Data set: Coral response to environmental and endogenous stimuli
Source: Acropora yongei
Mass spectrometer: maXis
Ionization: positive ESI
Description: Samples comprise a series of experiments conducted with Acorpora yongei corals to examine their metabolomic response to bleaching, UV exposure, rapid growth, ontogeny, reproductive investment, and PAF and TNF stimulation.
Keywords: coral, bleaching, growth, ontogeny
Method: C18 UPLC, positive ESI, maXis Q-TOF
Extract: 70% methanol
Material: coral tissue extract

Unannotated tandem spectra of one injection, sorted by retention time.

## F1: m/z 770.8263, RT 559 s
(184.0650,13),
(226.9508,100),
(227.9484,24),
(294.9586,17),
(295.9421,15),
(362.9258,81),
(364.9300,14),
(413.2787,16),
(414.2867,12),
(430.9172,48),
(439.0392,15),
(443.2819,14),
(495.3737,12),
(675.4577,16)

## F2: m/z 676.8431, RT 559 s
(165.9335,21),
(197.0452,20),
(200.9509,100),
(269.9581,17),
(285.1686,19),
(294.9467,21),
(336.9243,59),
(382.3163,18),
(393.2934,32),
(398.1549,19),
(404.9158,30),
(446.8926,21),
(448.3537,21),
(527.3035,19)

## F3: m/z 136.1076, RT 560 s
(91.0543,13),
(93.0723,15),
(95.0797,14),
(103.0528,11),
(105.0727,14),
(106.0649,53),
(107.0715,13),
(119.0589,13),
(120.0813,54),
(121.0887,100),
(122.0921,37),
(123.0946,11),
(132.0804,14),
(134.0944,32)

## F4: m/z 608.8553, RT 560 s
(177.0872,19),
(200.9535,72),
(201.9646,15),
(226.9476,16),
(268.9491,14),
(336.9278,100),
(337.9489,16),
(362.9258,16),
(404.9194,35),
(447.8911,16),
(472.9025,14),
(474.3068,14),
(566.4048,19),
(582.8823,15)

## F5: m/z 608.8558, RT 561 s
(109.1026,13),
(177.0896,13),
(200.9507,100),
(226.9495,12),
(246.1066,10),
(249.1412,11),
(263.1286,10),
(265.9608,13),
(268.9412,12),
(270.9836,10),
(336.9294,12),
(353.9319,10),
(362.9216,10),
(383.1533,10)

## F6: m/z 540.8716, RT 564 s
(158.9658,8),
(180.0893,7),
(200.9514,100),
(226.9563,8),
(242.9383,12),
(266.9872,9),
(268.9385,7),
(270.9888,8),
(378.2486,10),
(385.1851,12),
(404.2733,10),
(474.2793,8),
(497.3772,8),
(538.3969,14)

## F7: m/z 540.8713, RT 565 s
(106.9617,13),
(158.9692,34),
(159.0788,14),
(172.0071,21),
(200.9515,100),
(201.9527,23),
(202.9517,15),
(226.9623,18),
(227.9558,13),
(310.9255,12),
(336.9259,13),
(404.9139,16),
(538.5956,15),
(539.2701,13)

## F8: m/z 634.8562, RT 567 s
(80.8804,7),
(150.1285,10),
(158.9625,28),
(226.9525,100),
(227.9507,30),
(294.9366,19),
(339.2064,8),
(378.9118,8),
(414.2711,7),
(430.9080,8),
(497.3387,10),
(545.3799,9),
(576.3373,7),
(631.4396,7)

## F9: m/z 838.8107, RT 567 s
(158.9603,18),
(226.9485,100),
(243.9420,10),
(265.9613,15),
(271.2680,15),
(294.9372,21),
(336.9194,10),
(362.9287,50),
(365.8968,10),
(430.9142,75),
(498.8221,10),
(498.9037,19),
(533.2573,10),
(634.7996,10)

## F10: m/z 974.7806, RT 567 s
(158.9663,20),
(226.9509,48),
(227.9522,26),
(265.9645,23),
(329.2485,21),
(430.9122,100),
(498.9075,48),
(499.8955,21),
(559.3977,22),
(566.8873,48),
(634.8697,27),
(635.8530,22),
(702.8830,36),
(829.8378,21)

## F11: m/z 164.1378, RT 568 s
(93.0683,11),
(107.0716,23),
(120.0818,29),
(121.0865,13),
(133.0885,12),
(134.0950,56),
(135.0680,15),
(135.1041,100),
(136.1049,30),
(146.0899,10),
(147.0947,10),
(148.1130,29),
(149.1212,32),
(162.1263,11)

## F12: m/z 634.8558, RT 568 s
(158.9628,43),
(206.0490,9),
(225.9743,15),
(226.9513,100),
(227.9543,14),
(280.8932,10),
(294.9339,23),
(355.1912,9),
(362.9254,19),
(421.2711,10),
(430.9034,10),
(460.3715,10),
(472.9375,9),
(528.4468,10)
